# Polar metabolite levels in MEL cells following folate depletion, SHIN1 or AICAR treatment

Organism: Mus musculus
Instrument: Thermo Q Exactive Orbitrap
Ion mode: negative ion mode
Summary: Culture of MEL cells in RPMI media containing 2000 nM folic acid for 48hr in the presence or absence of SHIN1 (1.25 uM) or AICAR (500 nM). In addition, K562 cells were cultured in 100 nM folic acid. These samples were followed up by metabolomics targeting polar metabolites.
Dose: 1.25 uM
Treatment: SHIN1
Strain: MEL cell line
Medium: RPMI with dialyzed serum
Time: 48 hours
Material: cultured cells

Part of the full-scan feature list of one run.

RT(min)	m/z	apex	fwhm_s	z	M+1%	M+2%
2.09	273.061	2.2e5	9	-	-	-
2.09	281.041	2.1e5	12	-	-	-
2.09	528.293	2.0e5	13	1	22	-
2.09	176.071	1.9e5	12	-	-	-
2.09	289.101	1.9e5	9	-	-	-
2.09	201.113	1.6e5	7	-	-	-
2.09	709.612	1.5e5	25	1	51	-
2.09	313.056	1.4e5	10	-	-	-
2.09	177.092	1.2e5	10	-	-	-
2.09	221.081	1.2e5	9	-	-	-
2.09	481.246	1.1e5	33	-	-	-
2.09	251.030	1.1e5	9	-	-	-
2.09	451.089	1.0e5	14	-	-	-
2.09	411.068	1.0e5	7	-	-	-
2.09	173.118	6.9e4	14	-	-	-
2.09	717.529	6.2e4	30	-	-	-
2.12	209.056	8.9e5	9	1	9	-
2.12	285.025	8.0e5	10	1	12	-
2.12	210.040	5.3e5	14	1	9	-
2.12	174.040	3.5e5	7	-	-	-
2.12	144.111	3.3e5	12	-	-	-
2.12	114.019	3.2e5	9	-	-	-
2.12	806.594	3.1e5	82	1	46	14
2.12	211.024	2.7e5	10	-	-	-
2.12	125.012	2.2e5	7	-	-	-
2.12	98.996	1.1e5	7	-	-	-
2.12	832.609	1.1e5	72	1	44	-
2.12	434.094	1.0e5	17	-	-	-
2.12	373.041	9.8e4	10	-	-	-
2.12	391.052	8.3e4	10	-	-	-
2.12	239.092	7.9e4	9	-	-	-
2.14	270.061	4.5e5	14	-	-	-
2.14	240.160	3.4e5	12	-	-	-
2.14	370.108	2.8e5	9	-	-	-
2.14	353.209	1.5e5	13	-	-	-
2.14	226.181	1.3e5	20	-	-	-
2.14	230.067	1.3e5	13	-	-	-
2.14	397.236	1.2e5	13	-	-	-
2.14	402.068	8.8e4	10	-	-	-
2.14	169.123	8.6e4	12	-	-	-
2.14	178.067	7.4e4	7	-	-	-
2.14	441.263	7.2e4	10	-	-	-
2.14	312.036	6.1e4	7	-	-	-
2.14	258.028	6.1e4	6	-	-	-
2.17	319.118	5.8e5	9	1	17	-
2.17	227.019	4.2e5	10	-	-	-
2.17	238.035	3.1e5	12	-	-	-
2.17	283.191	3.0e5	13	1	20	-
2.17	465.105	2.6e5	10	-	-	-
2.17	229.134	2.5e5	9	-	-	-
2.17	423.095	2.3e5	12	-	-	-
2.17	309.183	2.1e5	12	-	-	-
2.17	700.531	1.7e5	78	-	-	-
2.17	314.015	1.6e5	10	-	-	-
2.17	151.113	1.5e5	9	-	-	-
2.17	239.103	1.5e5	9	-	-	-
2.17	195.102	1.4e5	7	-	-	-
2.17	141.092	1.3e5	12	-	-	-
2.17	481.749	1.2e5	29	-	-	-
2.17	185.118	9.9e4	9	-	-	-
2.17	343.088	9.4e4	7	-	-	-
2.17	293.188	7.0e4	9	-	-	-
2.17	233.093	6.6e4	6	-	-	-
2.17	464.108	6.4e4	6	-	-	-
2.17	422.098	6.2e4	7	-	-	-
2.19	72.993	8.4e5	7	-	-	-
2.19	133.014	6.6e5	7	-	-	-
2.19	515.084	5.9e5	9	1	20	-
2.19	448.306	5.0e5	12	1	30	-
2.19	203.019	4.8e5	13	-	-	-
2.19	198.040	3.6e5	39	-	-	-
2.19	593.062	1.7e5	9	-	-	-
2.19	514.088	1.5e5	9	-	-	-
2.19	347.062	1.1e5	14	-	-	-
2.19	482.755	1.1e5	23	2	82	-
2.19	276.072	9.0e4	12	-	-	-
2.19	495.261	6.1e4	23	-	-	-
2.21	264.998	8.6e5	9	1	12	-
2.21	225.051	5.6e5	7	-	-	-
2.21	265.157	5.2e5	9	-	-	-
2.21	187.007	4.6e5	7	-	-	-
2.21	131.035	2.2e5	10	-	-	-
2.21	481.100	2.0e5	9	-	-	-
2.21	284.041	1.9e5	13	-	-	-
2.21	331.067	1.9e5	10	-	-	-
2.21	266.030	1.4e5	10	-	-	-
2.21	249.160	1.4e5	7	-	-	-
2.21	195.029	1.2e5	7	-	-	-
2.21	113.061	1.1e5	7	-	-	-
2.21	198.004	1.0e5	12	-	-	-
2.21	233.030	9.3e4	6	-	-	-
2.21	400.088	8.0e4	10	-	-	-
2.21	780.578	6.6e4	71	-	-	-
2.24	283.045	7.4e5	7	1	12	-
2.24	196.025	6.4e5	10	1	12	-
2.24	113.012	5.8e5	7	-	-	-
2.24	255.062	5.2e5	7	-	-	-
2.24	171.102	3.6e5	9	-	-	-
2.24	170.028	3.0e5	9	-	-	-
2.24	111.045	2.9e5	6	-	-	-
2.24	166.014	2.1e5	12	-	-	-
2.24	218.066	2.1e5	9	-	-	-
2.24	275.040	2.0e5	10	-	-	-
2.24	225.003	1.7e5	9	-	-	-
2.24	958.521	1.5e5	17	1	68	-
2.24	362.072	1.4e5	9	-	-	-
2.24	328.067	1.4e5	22	-	-	-
2.24	358.078	1.4e5	10	-	-	-
2.24	127.076	1.3e5	6	-	-	-
2.24	243.050	1.2e5	14	-	-	-
2.24	308.234	1.2e5	9	-	-	-
2.24	607.115	1.2e5	7	-	-	-
2.24	301.056	1.1e5	9	-	-	-
2.24	127.003	1.0e5	13	-	-	-
2.24	269.175	9.9e4	7	-	-	-
2.24	470.254	9.3e4	23	-	-	-
2.24	187.097	8.8e4	12	-	-	-
2.24	673.483	8.8e4	76	-	-	-
2.24	310.056	8.3e4	23	-	-	-
2.24	269.077	7.8e4	10	-	-	-
2.24	213.040	7.1e4	58	-	-	-
2.24	252.051	6.4e4	13	-	-	-
2.26	219.051	8.9e5	6	-	-	-
2.26	159.030	8.5e5	14	1	7	-
2.26	453.105	7.9e5	7	1	17	-
2.26	405.084	7.1e5	6	-	-	-
2.26	272.077	6.3e5	7	-	-	-
2.26	211.036	6.0e5	7	-	-	-
2.26	333.046	5.9e5	10	-	-	-
2.26	244.046	5.3e5	7	-	-	-
2.26	199.024	4.9e5	16	-	-	-
2.26	483.116	4.3e5	9	1	18	-
2.26	181.062	3.7e5	10	-	-	-
2.26	262.578	3.4e5	7	-	-	-
2.26	319.067	3.4e5	6	-	-	-
2.26	254.697	3.4e5	7	3	30	-
2.26	247.045	3.1e5	6	-	-	-
2.26	295.057	2.9e5	7	-	-	-
2.26	151.051	2.7e5	9	-	-	-
2.26	242.066	2.7e5	7	-	-	-
2.26	421.079	2.6e5	7	-	-	-
2.26	263.076	2.5e5	7	-	-	-
2.26	157.087	2.4e5	9	-	-	-
2.26	152.035	2.1e5	23	-	-	-
2.26	283.057	1.9e5	17	-	-	-
2.26	265.046	1.9e5	9	-	-	-
2.26	254.067	1.9e5	10	-	-	-
2.26	376.088	1.8e5	7	-	-	-
2.26	209.093	1.8e5	7	-	-	-
2.26	344.062	1.8e5	20	-	-	-
2.26	452.109	1.8e5	7	-	-	-
2.26	289.119	1.8e5	6	-	-	-
2.26	155.035	1.7e5	7	-	-	-
2.26	271.045	1.6e5	10	-	-	-
2.26	154.087	1.6e5	7	-	-	-
2.26	404.085	1.6e5	9	-	-	-
2.26	224.056	1.5e5	10	-	-	-
2.26	241.084	1.5e5	6	-	-	-
2.26	414.067	1.5e5	27	-	-	-
2.26	227.067	1.4e5	14	-	-	-
2.26	239.140	1.4e5	92	-	-	-
2.26	163.051	1.4e5	6	-	-	-
2.26	378.241	1.4e5	7	-	-	-
2.26	297.072	1.3e5	19	-	-	-
2.26	355.078	1.3e5	6	-	-	-
2.26	305.051	1.3e5	16	-	-	-
2.26	300.072	1.3e5	10	-	-	-
2.26	386.073	1.3e5	14	-	-	-
2.26	307.067	1.2e5	20	-	-	-
2.26	482.119	1.2e5	7	-	-	-
2.26	344.035	1.2e5	7	-	-	-
2.26	363.057	1.2e5	16	-	-	-
2.26	290.051	1.2e5	7	-	-	-
2.26	215.092	1.1e5	6	-	-	-
2.26	179.035	1.1e5	9	-	-	-
2.26	192.030	1.1e5	6	-	-	-
2.26	285.072	1.1e5	9	-	-	-
2.26	353.062	1.1e5	12	-	-	-
2.26	398.072	1.0e5	6	-	-	-
2.26	183.102	1.0e5	10	-	-	-
2.26	313.067	9.5e4	12	-	-	-
2.26	180.030	9.5e4	12	-	-	-
2.26	312.072	9.0e4	14	-	-	-
2.26	245.066	9.0e4	10	-	-	-
2.26	201.076	8.8e4	32	-	-	-
2.26	318.083	8.2e4	17	-	-	-
2.26	301.067	8.0e4	12	-	-	-
2.26	225.040	7.9e4	10	-	-	-
2.26	370.078	7.3e4	14	-	-	-
2.26	215.056	7.3e4	46	-	-	-
2.26	271.064	7.2e4	14	-	-	-
2.26	315.083	7.0e4	13	-	-	-
2.26	284.077	6.9e4	9	-	-	-
2.26	185.081	6.9e4	35	-	-	-
2.26	213.076	6.8e4	16	-	-	-
2.26	183.066	6.8e4	6	-	-	-
2.26	309.072	6.8e4	7	-	-	-
2.26	239.031	6.4e4	13	-	-	-
2.29	223.036	9.3e5	10	-	-	-
2.29	226.035	6.6e5	14	-	-	-
